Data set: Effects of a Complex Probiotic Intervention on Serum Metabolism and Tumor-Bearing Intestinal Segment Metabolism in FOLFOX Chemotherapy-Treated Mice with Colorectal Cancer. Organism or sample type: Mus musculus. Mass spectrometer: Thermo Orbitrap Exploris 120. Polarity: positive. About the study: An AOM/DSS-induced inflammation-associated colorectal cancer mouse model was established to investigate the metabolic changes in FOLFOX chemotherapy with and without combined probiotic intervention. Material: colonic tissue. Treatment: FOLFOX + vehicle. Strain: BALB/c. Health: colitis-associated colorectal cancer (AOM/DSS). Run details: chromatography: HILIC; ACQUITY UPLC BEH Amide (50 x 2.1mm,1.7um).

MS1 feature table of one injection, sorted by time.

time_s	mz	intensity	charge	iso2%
25	540.447	3.3e5	-	-
25	298.346	2.8e5	-	-
25	496.421	2.6e5	-	-
25	198.223	2.4e5	-	-
26	768.553	2.3e6	-	-
26	796.583	2.0e6	1	-
26	808.302	9.8e5	-	-
26	89.071	6.5e5	-	-
26	368.353	5.9e5	-	-
26	820.579	5.6e5	-	-
27	279.137	3.0e6	1	-
27	212.149	2.9e6	1	-
27	246.242	2.6e6	-	-
27	173.078	2.5e6	-	-
27	149.074	2.4e6	-	-
27	124.052	2.2e6	-	-
27	261.127	2.1e6	-	-
27	301.119	2.1e6	-	-
27	283.128	1.8e6	-	-
27	286.310	1.6e6	-	-
27	314.207	1.5e6	-	-
27	218.092	1.2e6	-	-
27	276.170	1.2e6	-	-
27	334.143	1.1e6	-	-
27	772.582	9.2e5	1	-
27	770.565	7.6e5	-	-
27	89.060	7.2e5	-	-
27	722.555	7.2e5	-	-
27	80.049	6.6e5	-	-
27	738.529	6.2e5	-	-
27	294.145	5.5e5	-	-
27	173.092	5.5e5	-	-
27	189.052	5.5e5	-	-
27	133.086	5.1e5	-	-
27	373.244	5.1e5	-	-
27	214.180	5.0e5	-	-
27	379.200	4.8e5	-	-
27	747.572	3.1e5	-	-
27	206.066	2.9e5	-	-
27	395.109	2.6e5	-	-
27	366.336	2.5e5	-	-
27	363.082	2.8e6	1	-
27	277.104	2.3e6	-	-
27	168.123	1.2e6	-	-
27	437.302	7.7e5	-	-
27	336.167	7.1e5	-	-
27	118.086	5.9e5	-	-
27	146.060	4.5e5	-	-
27	344.217	3.2e5	-	-
27	527.333	2.9e5	-	-
27	107.967	2.2e5	-	-
28	300.192	9.8e5	-	-
28	318.148	9.7e5	-	-
28	102.055	9.4e5	-	-
28	328.233	6.6e5	-	-
28	342.336	6.2e5	-	-
28	122.081	6.0e5	-	-
28	290.171	5.8e5	-	-
28	321.130	3.1e5	-	-
28	109.059	3.0e5	-	-
28	143.081	3.0e5	-	-
28	745.429	2.8e5	-	-
28	158.165	2.7e5	-	-
29	283.175	2.0e6	1	-
29	349.208	1.3e6	-	-
29	328.321	1.3e6	1	-
29	130.086	1.0e6	-	-
29	304.150	7.8e5	-	-
29	286.140	6.3e5	-	-
29	411.287	6.0e5	-	-
29	140.118	3.9e5	-	-
29	310.310	3.3e5	-	-
29	355.207	3.1e5	-	-
29	81.045	2.8e5	-	-
29	131.118	2.6e5	-	-
29	156.102	2.4e5	-	-
29	543.327	2.2e5	-	-
29	290.269	2.8e6	1	-
29	246.152	1.8e6	1	-
29	218.211	1.5e6	-	-
29	513.317	1.5e6	1	-
29	323.070	1.3e6	-	-
29	235.129	1.2e6	-	-
29	335.222	1.2e6	1	-
29	250.956	7.5e5	-	-
29	234.982	6.3e5	-	-
29	214.155	5.3e5	-	-
29	462.949	4.9e5	-	-
29	375.214	4.4e5	-	-
29	478.924	3.9e5	-	-
29	227.175	3.3e5	-	-
29	372.260	2.9e5	-	-
29	113.071	2.9e5	-	-
29	456.345	2.8e5	-	-
29	382.295	2.5e5	-	-
29	266.930	2.4e5	-	-
29	162.998	2.4e5	-	-
29	603.181	2.1e5	-	-
30	344.228	2.7e6	1	-
30	380.279	2.6e6	1	-
30	274.176	2.3e6	1	-
30	317.211	1.6e6	1	-
30	390.264	1.5e6	1	-
30	352.248	1.2e6	1	-
30	337.085	1.2e6	1	-
30	129.066	7.4e5	-	-
30	371.262	5.9e5	-	-
30	581.239	5.7e5	1	-
30	327.201	5.5e5	-	-
30	353.232	5.1e5	-	-
30	470.384	4.7e5	-	-
30	149.071	4.6e5	-	-
30	391.188	4.3e5	-	-
30	178.971	4.3e5	-	-
30	386.273	3.7e5	-	-
30	128.143	3.6e5	-	-
30	101.071	3.3e5	-	-
30	252.268	3.3e5	-	-
30	364.187	3.2e5	-	-
30	299.201	3.2e5	-	-
30	652.515	3.0e5	-	-
30	186.066	2.5e5	-	-
30	256.166	2.3e5	-	-
31	298.274	2.9e6	1	9
31	388.254	2.5e6	1	-
31	280.263	1.4e6	1	-
31	171.055	7.5e5	-	-
31	229.154	6.1e5	-	-
31	296.099	5.1e5	-	-
31	136.062	2.8e5	-	-
31	286.274	2.2e5	-	-
31	224.037	2.1e5	-	-
31	191.081	2.2e6	-	-
31	296.135	9.4e5	-	-
31	110.071	7.6e5	-	-
31	140.002	6.0e5	-	-
31	70.029	3.9e5	-	-
31	130.159	3.7e5	-	-
31	809.652	3.0e5	-	-
31	135.044	2.7e5	-	-
31	232.137	2.5e5	-	-
31	203.102	2.2e5	-	-
32	426.321	3.0e6	1	-
32	370.259	3.0e6	-	-
32	432.280	2.1e6	1	-
32	88.112	1.8e6	-	-
32	811.667	1.6e6	1	-
32	813.682	1.3e6	1	19
32	116.070	1.1e6	-	-
32	165.051	1.1e6	-	-
32	486.503	1.1e6	1	-
32	127.086	6.5e5	-	-
32	246.144	6.1e5	-	-
32	233.092	5.6e5	-	-
32	199.999	4.4e5	-	-
32	276.155	3.7e5	-	-
32	292.132	3.7e5	-	-
32	345.242	3.1e5	-	-
32	126.102	2.8e5	-	-
32	310.139	2.6e5	-	-
32	286.176	2.5e5	-	-
33	201.123	2.7e6	-	-
33	242.284	1.9e6	1	-
33	260.124	1.8e6	-	-
33	214.253	1.6e6	-	-
33	175.144	1.4e6	-	-
33	90.178	1.4e6	-	-
33	260.160	1.2e6	-	-
33	85.175	8.1e5	-	-
33	231.134	7.8e5	-	-
33	330.202	5.8e5	-	-
33	705.590	5.4e5	-	-
33	87.055	3.8e5	-	-
33	731.605	3.3e5	-	-
33	785.654	2.2e5	-	-
33	814.572	3.0e6	1	-
33	86.952	2.8e6	-	-
33	848.655	2.3e6	1	-
33	880.582	2.2e6	-	-
33	850.667	2.2e6	-	-
33	840.587	2.2e6	1	-
33	87.842	2.0e6	-	-
33	476.306	1.8e6	1	-
33	846.638	1.7e6	1	-
33	844.619	1.6e6	1	-
33	90.957	1.6e6	-	-
33	804.591	1.3e6	-	-
33	87.954	9.8e5	-	-
33	520.332	9.4e5	-	-
33	88.178	9.2e5	-	-
33	876.681	5.5e5	-	-
33	115.050	4.8e5	-	-
33	87.176	4.5e5	-	-
34	780.589	2.8e6	1	-
34	92.845	2.4e6	-	-
34	788.557	2.3e6	1	-
34	88.401	2.2e6	-	-
34	87.064	2.1e6	-	-
34	92.510	2.1e6	-	-
34	85.287	1.8e6	-	-
34	88.066	1.8e6	-	-
34	824.612	1.6e6	1	-
34	764.558	1.6e6	1	-
34	872.554	1.3e6	1	-
34	92.958	1.2e6	-	-
34	221.113	1.2e6	-	-
34	800.557	1.1e6	-	-
34	250.093	1.0e6	-	-
34	92.621	9.8e5	-	-
34	408.362	8.7e5	-	-
34	874.567	8.1e5	-	-
34	92.286	7.8e5	-	-
34	86.060	7.8e5	-	-
34	83.394	7.7e5	-	-
34	762.543	7.7e5	1	-
34	93.182	5.2e5	-	-
34	83.506	3.4e5	-	-
35	89.955	3.1e6	-	-
35	89.731	2.6e6	-	-
35	380.330	2.4e6	-	-
35	828.551	2.0e6	1	-
35	90.290	2.0e6	-	-
35	846.539	1.9e6	1	-
35	844.525	1.3e6	1	-
35	381.334	1.1e6	-	-
35	83.170	9.2e5	-	-
35	746.511	7.2e5	1	-
35	564.357	4.4e5	-	-
35	83.282	4.4e5	-	-
35	202.652	3.6e5	-	-
35	85.399	9.3e5	-	-
35	346.347	9.0e5	-	-
35	80.504	7.9e5	-	-
35	366.292	7.0e5	-	-
35	83.083	5.9e5	-	-
35	762.483	2.3e5	-	-
36	318.315	2.4e6	-	-
36	84.621	1.8e6	-	-
36	822.537	1.7e6	1	-
36	1085.862	1.6e6	-	-
36	1113.895	1.4e6	1	-
36	738.541	1.1e6	1	-
36	134.098	7.8e5	-	-
36	240.269	7.2e5	-	-
36	740.558	7.1e5	-	-
36	173.092	6.0e5	-	-
36	134.095	5.0e5	-	-
36	789.523	4.7e5	-	-
36	80.615	4.6e5	-	-
36	195.644	4.4e5	-	-
37	212.237	2.6e6	1	-
37	87.512	2.4e6	-	-
37	87.288	2.4e6	-	-
37	1061.861	1.6e6	1	-
37	1063.873	1.6e6	-	-
37	338.260	1.5e6	-	-
37	1089.890	1.3e6	-	-
37	824.553	1.3e6	1	-
37	298.346	1.1e6	-	-
37	1087.872	1.1e6	-	-
37	800.613	8.6e5	1	-
37	778.535	8.0e5	1	-
37	290.284	7.3e5	-	-
37	722.512	5.5e5	-	-
37	340.258	4.1e5	-	-
37	776.605	4.0e5	-	-
37	86.729	3.7e5	-	-
37	798.538	2.4e6	1	-
37	184.073	1.2e6	-	-
37	82.957	9.2e5	-	-
37	729.561	7.5e5	-	-
37	87.624	6.7e5	-	-
37	85.623	3.5e5	-	-
37	87.736	3.3e5	-	-
37	82.509	3.2e5	-	-
37	85.843	2.4e5	-	-
38	81.395	2.6e6	-	-
38	276.269	1.5e6	-	-
38	284.331	1.1e6	-	-
38	759.482	9.1e5	-	-
38	788.520	8.2e5	-	-
38	761.496	6.9e5	1	-
38	82.733	6.7e5	-	-
39	796.524	3.1e6	1	-
39	81.619	3.0e6	-	-
39	84.284	2.1e6	-	-
39	302.305	1.7e6	-	-
39	730.574	9.7e5	-	-
39	346.310	8.9e5	-	-
39	370.368	5.7e5	-	-
39	190.148	3.2e5	-	-
39	204.105	2.9e5	-	-
39	796.077	2.8e5	-	-
39	774.598	2.6e6	-	-
39	716.558	1.6e6	1	-
39	366.336	1.6e6	1	-
39	755.540	1.4e6	-	-
39	84.733	1.1e6	-	-
39	84.062	8.0e5	-	-
39	256.300	7.2e5	-	-
39	85.395	5.0e5	-	-
39	83.068	4.6e5	-	-
39	189.644	3.3e5	-	-
39	84.947	3.3e5	-	-
39	82.953	3.0e5	-	-
39	79.842	2.4e5	-	-
40	720.589	2.8e6	-	-
40	702.542	1.6e6	1	27
40	81.507	1.4e6	-	-
40	728.558	1.3e6	-	-
40	700.526	1.2e6	1	-
40	727.545	1.1e6	-	-
40	340.321	1.0e6	-	-
40	770.510	9.5e5	-	-
40	728.521	9.0e5	1	-
40	771.067	5.4e5	-	-
40	372.243	5.1e5	-	-
40	690.543	4.9e5	-	-
40	693.562	4.1e5	-	-
40	82.729	3.3e5	-	-
40	269.160	2.8e5	-	-
41	314.305	6.2e5	-	-
41	81.171	3.9e5	-	-
41	184.206	3.9e5	-	-
41	702.506	3.9e5	-	-
41	714.542	3.1e5	-	-
41	82.281	3.0e5	-	-
41	184.056	2.8e5	-	-
41	715.512	2.2e5	-	-
41	168.065	1.2e6	-	-
41	86.060	3.7e5	-	-
42	704.522	2.7e6	1	-
42	81.731	1.5e6	-	-
42	348.326	1.1e6	1	-
42	721.593	1.1e6	-	-
42	692.558	9.0e5	-	-
42	78.505	7.4e5	-	-
42	454.389	4.1e5	-	-
42	738.506	4.0e5	-	-
42	81.842	3.7e5	-	-
42	208.154	3.6e5	-	-
42	302.171	3.1e5	-	-
42	78.616	2.9e5	-	-
42	80.062	2.5e5	-	-
42	381.263	2.4e5	-	-
43	300.192	1.2e6	1	-
43	714.506	4.3e5	-	-
43	690.506	4.1e5	-	-
43	822.639	2.8e5	-	-
43	150.055	7.5e5	-	-
43	113.071	5.7e5	-	-
43	692.522	4.9e5	1	-
43	800.580	3.9e5	-	-
43	750.600	2.9e5	1	-
43	696.438	2.8e5	-	-
43	339.289	2.7e5	-	-
44	678.506	6.5e5	1	-
44	511.303	5.0e5	-	-
44	826.597	5.0e5	1	-
44	760.535	4.8e5	-	-
44	180.174	2.9e5	-	-
44	811.675	2.6e5	-	-
44	452.373	2.5e5	-	-
44	372.274	2.5e5	-	-
45	226.180	2.4e6	1	-
45	270.315	2.0e6	1	-
45	244.190	1.5e6	1	-
45	509.287	5.5e5	-	-
45	529.529	5.2e5	1	-
45	325.104	3.9e5	-	-
45	198.185	2.4e5	-	-
45	207.097	2.6e6	1	-
45	428.373	1.8e6	1	-
45	251.077	1.7e6	1	-
45	426.358	1.4e6	1	-
45	337.237	5.8e5	-	-
45	802.594	3.7e5	1	-
45	246.069	3.7e5	-	-
45	320.145	3.4e5	-	-
45	482.404	2.8e5	-	-
45	189.087	2.6e5	-	-
46	217.118	1.8e6	-	-
46	448.342	1.3e6	1	-
46	159.076	9.7e5	-	-
46	166.050	9.6e5	-	-
46	430.404	8.1e5	1	-
46	212.118	6.1e5	-	-
46	400.306	6.1e5	1	-
46	868.643	5.7e5	1	-
46	500.304	5.4e5	-	-
46	187.107	4.8e5	-	-
46	517.330	4.5e5	-	-
46	104.107	4.5e5	-	-
46	120.065	4.2e5	-	-
46	171.055	3.6e5	-	-
46	316.321	3.5e5	-	-
46	312.326	3.2e5	-	-
46	337.273	3.2e5	-	-
46	78.175	3.1e5	-	-
46	452.221	2.8e5	-	-
